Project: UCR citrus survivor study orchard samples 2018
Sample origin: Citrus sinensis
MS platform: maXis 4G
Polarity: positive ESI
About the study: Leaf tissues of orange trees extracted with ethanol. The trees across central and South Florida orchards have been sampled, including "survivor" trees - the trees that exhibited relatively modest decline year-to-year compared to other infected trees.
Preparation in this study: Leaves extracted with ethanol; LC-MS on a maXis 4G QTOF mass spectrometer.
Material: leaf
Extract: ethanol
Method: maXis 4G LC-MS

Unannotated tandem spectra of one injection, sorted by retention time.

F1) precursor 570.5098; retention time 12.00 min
**BIG PEAKS** 552.5026; 553.4986; 570.5142
**MID-SIZE PEAKS** 123.0447; 245.2279; 280.2638; 298.2709; 345.2392; 534.4972; 554.5116

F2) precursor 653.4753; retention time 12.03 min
**BIG PEAKS** 653.4734
**MID-SIZE PEAKS** 124.0997; 195.0654; 317.2045; 323.1416; 333.2475; 415.2195; 617.4765; 650.4484; 651.4681

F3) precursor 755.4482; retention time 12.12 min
**BIG PEAKS** 629.4442; 630.4518; 755.4418
**MID-SIZE PEAKS** 137.0581; 236.1331; 425.1196; 531.4216; 627.4536; 751.4655; 753.5383

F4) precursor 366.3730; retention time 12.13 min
**BIG PEAKS** 366.3751
**MID-SIZE PEAKS** 101.0815; 114.0920; 123.0413; 149.0945; 163.0705; 163.1538; 184.1707; 237.1094; 349.3493

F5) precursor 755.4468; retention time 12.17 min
**BIG PEAKS** 629.4359; 630.4466; 755.4518
**MID-SIZE PEAKS** 109.0658; 123.0465; 137.0572; 351.2188; 461.2685; 499.1942; 648.4601

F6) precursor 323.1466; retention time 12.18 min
**BIG PEAKS** 323.1466
**MID-SIZE PEAKS** 261.8942; 282.0837; 297.1132; 321.1649
**SMALL PEAKS** 99.0443; 215.8893; 241.0476; 279.9108; 321.2064

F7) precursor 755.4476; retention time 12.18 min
**BIG PEAKS** 629.4415; 755.4483
**MID-SIZE PEAKS** 123.0408; 149.0006; 213.1629; 237.1087; 249.1800; 335.1880; 630.4438; 647.4457

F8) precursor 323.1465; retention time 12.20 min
**BIG PEAKS** 323.1484
**MID-SIZE PEAKS** 163.1542; 216.7937; 239.0703; 264.0811; 281.0832; 283.0913; 299.0890; 321.1202; 321.1654

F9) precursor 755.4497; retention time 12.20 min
**BIG PEAKS** 629.4471; 755.4468
**MID-SIZE PEAKS** 148.9968; 630.4438
**SMALL PEAKS** 123.0803; 137.0607; 184.8877; 317.1721; 335.1820; 631.4482

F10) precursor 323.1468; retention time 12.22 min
**BIG PEAKS** 323.1467
**MID-SIZE PEAKS** 156.9820; 173.0582; 255.0663; 269.1185; 281.0745; 300.1015; 321.1692
**SMALL PEAKS** 224.0931; 321.2023

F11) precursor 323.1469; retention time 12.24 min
**BIG PEAKS** 323.1448
**MID-SIZE PEAKS** 153.0705; 179.0763; 255.0793; 281.0796; 282.0833
**SMALL PEAKS** 197.0951; 241.0467; 297.1121; 303.1963

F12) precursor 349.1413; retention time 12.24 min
**BIG PEAKS** 85.0652; 90.9771; 147.0425; 158.1064; 163.1085; 191.1440; 249.1595; 253.1382; 259.0543; 285.0269
